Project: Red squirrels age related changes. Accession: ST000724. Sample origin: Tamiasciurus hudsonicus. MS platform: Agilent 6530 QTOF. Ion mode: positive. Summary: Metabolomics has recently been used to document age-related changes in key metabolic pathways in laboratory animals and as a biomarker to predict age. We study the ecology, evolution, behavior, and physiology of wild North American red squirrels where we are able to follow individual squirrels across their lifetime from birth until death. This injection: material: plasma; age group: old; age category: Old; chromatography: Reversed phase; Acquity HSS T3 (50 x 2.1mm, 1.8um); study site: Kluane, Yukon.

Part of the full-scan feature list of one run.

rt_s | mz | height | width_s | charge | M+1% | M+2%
1164 | 753.836 | 2.7e4 | 11 | 3 | 119 | -
1164 | 970.054 | 2.3e4 | 11 | - | - | -
1164 | 969.074 | 2.0e5 | 11 | - | - | -
1164 | 754.056 | 3.5e4 | 11 | - | - | -
1164 | 848.805 | 2.2e4 | 9 | - | - | -
1165 | 754.273 | 2.4e4 | 10 | - | - | -
1167 | 437.194 | 2.0e4 | 5 | 1 | 26 | -
1168 | 411.179 | 1.6e5 | 6 | 1 | 23 | 4
1168 | 634.416 | 4.5e4 | 5 | 1 | 34 | 8
1168 | 307.155 | 2.7e4 | 6 | 1 | 21 | -
1174 | 512.335 | 2.3e4 | 5 | 1 | 32 | -
1176 | 335.258 | 2.6e4 | 5 | 1 | 24 | -
1178 | 303.157 | 3.0e4 | 4 | 1 | 18 | -
1181 | 503.336 | 5.1e4 | 5 | 1 | 31 | 7
1181 | 445.332 | 5.0e4 | 5 | 1 | 33 | 6
1181 | 983.680 | 2.0e4 | 4 | 1 | 60 | 24
1186 | 513.320 | 2.5e4 | 5 | 1 | 31 | 7
1192 | 261.147 | 8.9e4 | 5 | 1 | 15 | -
1192 | 239.165 | 4.0e4 | 5 | 1 | 16 | 5
1195 | 305.173 | 1.8e4 | 5 | 1 | 20 | -
1202 | 481.354 | 4.1e5 | 5 | 1 | 30 | 6
1202 | 503.335 | 1.6e5 | 5 | 1 | 29 | 6
1202 | 983.680 | 1.4e5 | 5 | 1 | 63 | 22
1202 | 565.305 | 1.9e4 | 6 | 1 | 36 | 9
1208 | 261.146 | 2.7e4 | 7 | 1 | 18 | -
1215 | 263.163 | 8.8e4 | 4 | 1 | 14 | -
1215 | 241.181 | 2.6e4 | 5 | 1 | 14 | -
1222 | 950.799 | 2.1e4 | 6 | - | - | -
1222 | 950.559 | 2.9e4 | 4 | - | - | -
1225 | 409.221 | 4.3e4 | 5 | 1 | 23 | 5
1231 | 125.987 | 4.2e4 | 9 | - | - | -
1232 | 421.222 | 3.2e4 | 5 | 1 | 26 | -
1236 | 989.986 | 3.5e4 | 6 | 1 | 8 | -
1236 | 990.230 | 2.5e4 | 5 | - | - | -
1236 | 992.735 | 2.0e4 | 6 | - | - | -
1237 | 989.865 | 3.5e4 | 4 | - | - | -
1237 | 990.352 | 1.8e4 | 6 | - | - | -
1237 | 990.106 | 2.8e4 | 6 | - | - | -
1244 | 125.986 | 4.0e4 | 13 | - | - | -
1248 | 301.142 | 2.3e4 | 4 | 1 | 15 | -
1252 | 267.172 | 3.6e4 | 5 | 1 | 13 | -
1252 | 289.154 | 2.1e4 | 5 | 1 | 15 | -
1252 | 937.243 | 2.0e4 | 5 | - | - | -
1253 | 935.027 | 9.3e4 | 6 | - | - | -
1253 | 935.269 | 6.5e4 | 4 | - | - | -
1253 | 937.215 | 2.1e4 | 5 | - | - | -
1258 | 301.141 | 2.5e5 | 4 | 1 | 16 | 2
1258 | 279.159 | 1.0e5 | 4 | 1 | 17 | 3
1258 | 579.292 | 8.0e4 | 4 | 1 | 35 | 8
1258 | 205.086 | 6.2e4 | 4 | 1 | 13 | 1
1258 | 149.023 | 3.9e4 | 4 | 1 | 9 | -
1269 | 971.152 | 2.0e4 | 9 | - | - | -
1271 | 971.032 | 2.9e4 | 5 | - | - | -
1299 | 468.308 | 4.9e4 | 3 | 1 | 24 | 4
1299 | 490.291 | 2.3e4 | 4 | 1 | 33 | -
1303 | 518.326 | 2.8e5 | 3 | 1 | 29 | 5
1303 | 540.307 | 1.4e5 | 4 | 1 | 28 | 5
1303 | 335.220 | 2.7e4 | 4 | 1 | 20 | -
1307 | 309.204 | 8.6e4 | 4 | 1 | 18 | 3
1308 | 319.225 | 3.3e4 | 4 | 1 | 18 | -
1309 | 380.257 | 8.4e4 | 4 | 1 | 20 | 3
1309 | 579.423 | 3.1e4 | 3 | 1 | 37 | -
1310 | 581.439 | 4.4e4 | 3 | - | - | -
1310 | 343.225 | 2.4e4 | 3 | 1 | 23 | 7
1310 | 321.240 | 4.5e4 | 3 | 1 | 19 | -
1310 | 559.457 | 3.0e4 | 3 | 1 | 37 | -
1310 | 339.159 | 2.3e4 | 3 | 1 | 21 | -
1310 | 280.159 | 2.1e4 | 2 | - | - | -
1312 | 540.306 | 5.0e5 | 5 | 1 | 29 | 6
1312 | 278.639 | 6.1e4 | 5 | 2 | 29 | -
1312 | 518.324 | 1.4e6 | 4 | 1 | 30 | 6
1312 | 537.296 | 4.4e4 | 4 | 2 | 57 | -
1314 | 476.278 | 5.7e4 | 3 | 1 | 27 | -
1316 | 494.324 | 6.4e4 | 5 | 1 | 28 | 7
1316 | 516.305 | 4.2e4 | 5 | 1 | 28 | -
1317 | 373.235 | 8.6e4 | 4 | 1 | 23 | 4
1317 | 442.389 | 2.4e4 | 4 | 1 | 29 | -
1317 | 84.960 | 2.1e4 | 8 | - | - | -
1318 | 457.294 | 2.0e4 | 4 | 1 | 33 | 13
1318 | 431.314 | 1.8e4 | 3 | 1 | 30 | -
1320 | 520.341 | 1.2e6 | 4 | 1 | 30 | 5
1320 | 542.323 | 2.9e5 | 4 | 1 | 28 | -
1320 | 279.648 | 5.6e4 | 4 | 2 | 31 | -
1320 | 539.312 | 2.8e4 | 3 | 2 | 59 | -
1322 | 544.342 | 3.8e5 | 3 | 1 | 29 | 6
1322 | 482.326 | 9.5e4 | 3 | 1 | 25 | -
1322 | 478.295 | 5.8e4 | 4 | 1 | 25 | -
1322 | 291.647 | 2.0e4 | 4 | 2 | 35 | -
1323 | 566.323 | 1.0e5 | 4 | 1 | 31 | -
1323 | 568.340 | 3.2e4 | 3 | 1 | 30 | -
1323 | 504.308 | 3.1e4 | 4 | 1 | 28 | 7
1324 | 502.295 | 3.2e4 | 3 | 1 | 26 | -
1325 | 279.194 | 3.3e4 | 3 | - | - | -
1325 | 125.986 | 4.3e4 | 6 | 1 | 6 | -
1325 | 337.236 | 2.1e4 | 3 | 1 | 19 | -
1326 | 429.320 | 5.3e4 | 4 | 1 | 25 | -
1326 | 321.241 | 4.6e4 | 3 | 1 | 22 | -
1326 | 473.346 | 5.9e4 | 4 | 1 | 28 | -
1327 | 542.324 | 3.5e5 | 5 | 1 | 29 | -
1327 | 279.648 | 5.6e4 | 2 | 2 | 30 | -
